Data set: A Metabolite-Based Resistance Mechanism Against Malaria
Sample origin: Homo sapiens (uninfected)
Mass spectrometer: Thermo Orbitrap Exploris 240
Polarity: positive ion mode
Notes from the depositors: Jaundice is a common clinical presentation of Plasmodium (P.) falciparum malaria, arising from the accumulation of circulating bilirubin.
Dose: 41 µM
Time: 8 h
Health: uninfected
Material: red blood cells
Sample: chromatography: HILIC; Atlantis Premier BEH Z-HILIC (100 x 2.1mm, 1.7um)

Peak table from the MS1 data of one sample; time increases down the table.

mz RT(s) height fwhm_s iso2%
353.0471 126 7.8e4 8 -
692.1845 127 1.2e5 7 -
298.1855 129 7.0e4 20 -
100.1118 130 1.4e5 88 -
347.1231 135 1.2e5 14 -
120.0653 136 1.1e5 12 -
152.0703 137 2.8e5 16 -
281.1047 138 2.1e5 11 -
139.0500 140 1.3e5 12 -
136.0615 141 3.8e5 14 -
118.1224 143 7.7e5 6 -
192.1591 143 7.6e4 17 -
76.0391 148 2.4e5 29 -
194.1172 148 2.0e5 10 -
200.0848 150 2.8e5 9 7
208.1329 150 1.6e5 14 -
138.0425 151 3.6e5 5 -
196.9833 151 1.0e5 19 -
134.1173 152 4.3e5 5 -
181.0094 152 8.7e4 12 -
118.0860 153 2.5e5 135 -
176.9995 155 2.8e5 11 -
231.0835 155 9.5e4 11 -
258.9526 157 1.6e5 13 -
311.0397 157 1.3e5 15 -
265.1179 157 1.1e5 22 -
195.0986 157 1.1e5 16 -
183.1066 157 8.7e4 18 -
138.0425 158 6.6e5 12 -
251.1387 158 1.3e5 14 -
375.0089 158 8.7e4 14 -
274.9265 158 7.5e4 13 -
355.0629 159 6.4e5 12 4
752.2136 159 5.6e5 15 -
176.0047 159 2.0e5 16 -
162.1293 159 1.1e5 16 -
137.0524 160 7.3e4 9 -
137.0400 161 1.3e5 9 -
158.1536 162 1.3e5 19 -
234.1504 162 7.5e4 10 -
276.1008 163 4.3e5 16 6
160.1136 163 1.1e5 7 -
86.0962 163 9.9e4 30 -
61.0476 164 1.8e5 61 -
137.0495 164 1.7e5 11 -
137.0498 164 1.2e5 7 -
181.0093 164 8.1e4 6 -
337.1323 165 2.7e5 15 8
94.0649 166 4.2e5 14 -
226.1005 167 2.2e5 17 -
61.0395 170 4.0e5 11 -
184.9852 173 2.5e5 11 -
194.1172 173 1.8e5 10 -
163.1227 173 1.4e5 18 -
651.1443 173 1.0e5 18 -
76.0391 175 2.5e5 15 -
616.1632 175 8.8e4 4 -
167.0924 176 8.3e4 23 -
200.0849 176 4.1e5 12 6
248.1410 176 1.6e5 5 -
172.1329 177 2.5e5 45 -
61.0395 179 2.1e5 14 -
247.1327 179 1.5e5 13 -
246.1867 180 1.2e5 17 -
220.1420 180 7.3e4 7 -
247.1352 181 2.8e5 16 -
184.9852 182 2.7e5 9 -
130.1588 182 2.4e5 37 -
114.0659 183 3.6e5 26 -
248.1411 183 2.4e5 7 -
132.1016 183 2.0e5 31 -
276.1800 183 1.6e5 20 -
90.0547 183 1.3e5 8 -
61.7863 183 7.8e4 16 -
305.1966 184 3.1e5 16 -
862.3114 184 1.4e5 15 18
291.1810 184 8.3e4 14 -
247.1520 185 3.3e5 16 106
245.1280 185 3.1e5 16 20
264.1419 185 2.9e5 26 -
201.1383 185 2.3e5 14 -
194.1172 185 2.1e5 13 -
493.2800 185 1.2e5 11 -
247.1570 185 7.4e4 17 -
269.1255 186 2.5e5 16 -
285.0994 186 1.8e5 15 -
247.1371 187 2.1e5 12 -
84.0805 188 1.6e5 107 -
240.1016 191 7.8e4 18 -
219.1355 194 1.2e5 24 -
218.1325 195 2.3e5 14 -
218.1452 196 2.7e5 22 91
185.1281 196 7.6e4 20 -
218.1492 196 7.4e4 11 -
76.0391 197 2.4e5 27 -
104.1067 197 1.3e5 5 -
60.0806 198 2.6e5 21 -
375.3210 198 1.1e5 48 -
218.1473 198 9.4e4 19 -
172.1329 201 2.1e5 7 -
194.1172 201 1.9e5 16 -
218.1323 201 1.2e5 11 -
184.9852 203 2.6e5 9 -
148.1136 204 1.7e5 3 -
102.1276 205 1.6e5 28 -
708.5102 206 1.0e5 53 -
218.1329 206 9.5e4 6 -
190.1071 209 4.5e5 24 -
104.1021 210 9.6e4 6 -
184.9852 211 2.5e5 7 -
147.1174 213 2.0e5 8 -
104.1199 214 9.0e4 7 -
79.0210 216 6.1e5 7 -
104.0917 216 1.2e5 12 -
284.2063 218 1.3e5 36 -
570.4564 218 9.0e4 227 -
104.0923 220 1.4e5 5 -
276.1007 220 9.2e4 23 -
104.0998 221 1.2e5 6 -
104.1212 221 1.2e5 6 -
104.1134 221 1.0e5 7 -
237.0463 222 7.3e4 62 -
104.0928 223 1.1e5 9 -
104.1223 224 1.0e5 6 -
106.1134 225 1.2e5 20 -
104.1165 225 7.3e4 8 -
147.1173 226 2.1e5 19 -
130.0972 227 7.2e4 19 -
184.9852 228 2.9e5 19 -
105.1130 230 9.2e4 6 -
104.1123 230 9.1e4 5 -
104.1095 231 3.2e5 10 -
104.1095 233 1.7e5 7 -
171.1489 234 2.7e5 20 -
132.1017 234 2.1e5 38 -
214.1434 234 9.8e4 20 -
239.1486 235 5.4e5 308 -
83.0602 236 2.4e5 47 -
186.1485 237 6.6e5 42 -
184.9852 238 2.5e5 13 -
160.1285 238 8.9e4 6 -
76.0755 239 5.4e5 3 -
130.1588 239 2.3e5 47 -
194.1172 240 1.8e5 22 -
206.1206 240 9.0e4 32 -
101.0595 242 1.7e5 33 -
187.1519 242 7.4e4 44 -
160.1293 245 8.9e4 11 -
77.0788 246 2.7e5 6 -
291.0696 249 1.6e5 19 -
273.1383 249 1.4e5 53 -
160.1373 249 8.5e4 31 -
137.0456 250 3.7e5 23 -
269.0877 251 3.5e5 19 -
307.0434 251 1.2e5 21 -
201.9754 251 1.0e5 12 -
287.1538 251 9.1e4 56 -
259.1226 251 7.7e4 44 -
374.3007 252 1.9e5 17 -
651.1444 252 8.2e4 15 -
160.1288 252 7.0e4 14 -
375.3211 253 1.7e5 27 -
152.1180 253 6.9e4 33 -
393.3384 254 1.2e5 19 -
90.0911 260 5.0e5 6 -
160.1356 264 1.3e5 4 -
365.1272 266 9.1e4 49 -
184.9852 268 2.8e5 29 -
130.1588 268 2.4e5 28 -
118.0860 274 3.0e5 46 -
260.1236 274 7.6e4 19 -
707.4897 275 9.1e4 75 -
171.1489 279 3.0e5 206 -
126.1007 280 4.5e5 6 -
139.1189 280 2.3e5 6 -
195.1224 281 4.5e5 68 -
284.0461 281 9.2e4 16 -
246.0903 282 6.3e5 22 5
205.1197 282 1.4e5 6 -
194.1172 284 1.7e5 5 -
126.1007 285 7.7e5 5 -
190.0122 285 6.8e5 5 -
139.1188 286 7.5e5 6 -
79.0210 286 2.8e5 40 -
86.0962 287 7.3e5 6 -
174.0383 287 2.9e5 6 -
205.1196 287 2.6e5 5 -
166.0836 289 2.9e5 5 -
302.1164 289 2.8e5 18 -
194.1171 289 1.5e5 27 -
281.1491 289 1.1e5 15 -
83.0602 290 2.4e5 43 -
174.0383 290 3.6e5 9 -
173.1094 290 3.5e5 14 -
76.0392 290 2.6e5 94 -
166.0822 290 1.0e5 8 -
121.0839 291 2.3e5 16 -
787.2741 291 1.4e5 17 -
166.0906 291 1.3e5 18 -
168.0902 291 9.2e4 13 -
120.1017 291 7.8e4 48 -
131.0490 291 7.4e4 14 -
196.0939 292 1.3e5 15 -
495.3420 292 8.3e4 19 -
152.0564 293 5.4e5 15 -
171.1028 293 5.0e5 16 -
680.4789 293 8.8e4 115 -
60.0442 294 5.5e5 16 -
781.2541 294 2.8e5 16 -
204.1326 294 2.6e5 21 -
149.0594 294 1.2e5 17 -
619.1627 294 1.2e5 32 -
155.0796 294 8.9e4 14 -
341.2427 294 8.1e4 11 -
205.1197 295 5.2e5 10 -
293.1354 295 1.4e5 18 -
788.2773 295 8.2e4 13 -
137.0707 296 3.0e5 17 -
224.1280 296 1.1e5 18 -
204.1051 296 1.1e5 15 -
336.1695 296 1.1e5 23 -
198.1601 296 7.3e4 24 -
172.1329 297 7.0e5 11 -
204.1308 297 5.0e5 15 103
243.1700 297 7.8e4 32 -
173.1097 298 2.7e5 4 -
204.1384 298 1.3e5 16 -
200.1279 299 5.2e5 14 -
85.0282 299 2.4e5 18 -
407.2382 299 1.1e5 14 -
205.1197 300 5.9e5 11 -
85.0277 300 1.3e5 16 -
85.0267 300 1.2e5 31 -
122.0962 301 8.5e4 41 -
60.0442 302 4.7e5 6 -
204.1126 302 3.7e5 9 -
132.0949 302 9.1e4 9 -
162.1122 302 8.1e4 12 -
134.1083 302 7.0e4 21 -
204.1405 303 1.0e5 13 -
133.0987 303 1.5e5 7 -
182.1286 303 9.8e4 16 -
92.1100 304 6.8e5 14 -
158.1173 304 3.9e5 19 -
461.3579 304 2.3e5 20 -
145.0493 304 1.5e5 32 -
100.1119 304 1.0e5 13 -
234.0266 304 9.5e4 18 -
204.1061 305 1.1e5 6 -
747.2699 306 4.5e5 19 -
138.1155 306 2.9e5 17 -
133.0988 306 1.6e5 8 -
204.1083 306 1.2e5 6 -
319.1158 306 8.2e4 12 -
275.0532 306 7.5e4 18 -
181.9879 307 1.1e5 90 -
92.1100 308 6.4e5 10 -
754.2869 308 9.3e4 13 -
212.1061 308 9.3e4 19 -
173.1282 308 8.1e4 16 -
182.9848 308 7.8e4 68 -
84.0806 308 7.5e4 20 -
118.0861 309 2.9e5 28 -
205.1197 311 3.6e5 4 -
132.1053 311 2.0e5 7 -
100.1119 311 1.1e5 6 -
397.1536 311 8.2e4 10 -
204.1635 312 8.2e4 8 -
243.2791 312 7.5e4 31 -
60.0443 313 3.8e5 6 -
204.1298 314 7.2e5 5 -
114.0660 314 2.7e5 175 -
132.1061 314 1.3e5 9 -
194.1383 314 8.2e4 13 -
195.1224 314 4.3e5 29 -
205.1197 315 3.8e5 10 -
202.1436 315 2.1e5 24 21
194.1172 315 1.8e5 5 -
201.1314 316 1.5e5 28 -
374.3007 316 1.3e5 16 -
242.0787 316 7.2e4 18 -
184.9853 317 3.2e5 83 -
195.1224 318 4.2e5 14 -
60.0443 318 3.5e5 8 -
76.0391 318 2.2e5 44 -
186.9807 318 1.4e5 292 -
192.1227 319 4.4e5 81 -
166.0860 319 2.3e5 22 -
142.0861 320 9.0e4 18 -
336.1696 321 8.7e4 10 -
260.1060 322 1.2e5 18 -
182.0575 324 4.3e5 5 -
188.1390 324 2.7e5 5 -
60.0443 326 2.2e5 32 -
347.2171 326 1.8e5 8 -
330.0879 326 1.1e5 11 -
144.0970 327 3.4e5 18 -
83.0602 327 2.5e5 17 -
145.0986 327 2.3e5 4 -
122.0708 327 9.3e4 6 -
188.1390 328 4.3e5 5 -
130.0861 328 2.4e5 7 -
260.1236 328 1.3e5 13 -
139.1223 328 1.2e5 11 -
133.0987 328 9.6e4 6 -
92.1100 330 6.7e5 9 -
748.2732 330 1.5e5 19 -
144.0948 331 1.2e5 8 -
144.0936 331 1.0e5 21 -
461.3578 332 1.6e5 21 -
319.1157 332 1.1e5 17 -
122.0709 332 1.0e5 7 -
234.0267 332 9.6e4 18 -
133.0987 333 1.6e5 6 -
747.2700 334 3.1e5 19 -
138.1155 334 2.5e5 15 -
319.2222 334 8.4e4 16 -
188.1390 335 6.4e5 6 -
145.0986 335 3.4e5 12 -
69.0697 335 1.4e5 12 -
260.0527 336 7.5e4 11 -
279.1335 337 1.7e5 14 -
130.0861 338 3.4e5 13 -
408.2058 338 2.1e5 12 -
90.0547 338 1.4e5 139 -
309.1780 338 9.0e4 11 -
144.1139 338 7.9e4 6 -
144.0886 338 7.4e4 8 -
144.1081 339 1.8e5 15 -
274.1216 339 1.4e5 22 -
144.1107 339 8.8e4 19 -
276.1008 340 6.8e5 21 -
84.0802 340 9.0e4 9 -
166.0835 340 3.9e5 17 -
759.2697 340 1.3e5 16 -
122.0709 340 9.4e4 6 -
145.0987 342 3.5e5 6 -
194.1172 343 2.4e5 7 -
329.2066 344 2.2e5 10 -
111.0915 345 5.0e5 11 -
178.0860 347 8.2e4 12 -
156.0419 349 3.9e5 4 -
111.0915 350 5.6e5 4 -
195.1224 350 3.9e5 17 -
177.1312 351 5.5e5 7 -
86.0962 351 2.5e5 30 -
118.0832 353 6.1e5 7 -
261.1805 353 2.5e5 15 -
164.1279 353 1.2e5 14 -
179.0044 353 1.7e5 4 -
226.1435 355 9.2e4 14 -
508.0022 357 1.4e5 35 -
118.1033 357 1.3e5 8 -
118.0682 357 1.1e5 10 -
158.0400 357 7.2e4 19 -
118.0687 359 1.5e5 13 -
273.1207 359 1.4e5 13 -
118.0942 360 1.6e5 9 -
118.0772 360 1.3e5 10 -
140.0680 361 2.7e5 17 -
104.1068 361 1.5e5 26 -
119.0830 363 4.0e5 18 -
257.1468 363 1.8e5 13 -
346.2331 363 1.6e5 13 -
118.0901 364 4.3e5 4 -
118.0806 365 2.4e5 10 -
358.2332 365 1.3e5 13 -
184.0900 365 3.6e5 14 -
494.8108 365 1.7e5 7 -
118.1045 365 1.2e5 13 -
305.2066 365 1.1e5 10 -
118.0952 365 8.6e4 6 -
166.0860 366 1.2e5 8 -
188.1219 366 1.0e5 5 -
177.1313 368 4.0e5 6 -
189.1252 368 8.3e4 7 -
177.1343 369 4.5e5 8 -
138.0548 369 2.9e5 4 -
193.0201 369 1.9e5 12 -
88.0755 370 2.1e5 37 -
204.1227 371 6.6e5 17 -
383.1379 371 5.9e5 9 4
146.1171 372 2.0e5 6 -
188.1222 372 1.7e5 9 -
188.1235 372 1.5e5 6 -
60.0555 372 1.5e5 10 -
158.0677 372 1.2e5 12 -
188.1350 372 9.0e4 6 -
170.1173 373 2.6e5 6 -
176.1216 373 8.4e4 7 -
162.0759 374 8.2e4 12 -
133.0316 375 3.3e5 9 -
190.1435 375 3.0e5 10 -
146.1650 375 2.5e5 9 -
278.1165 375 2.2e5 10 -
138.0484 375 1.6e5 10 -
104.0527 375 1.4e5 10 -
203.2227 375 1.2e5 16 -
176.1232 375 1.2e5 7 -
208.0999 375 1.1e5 10 -
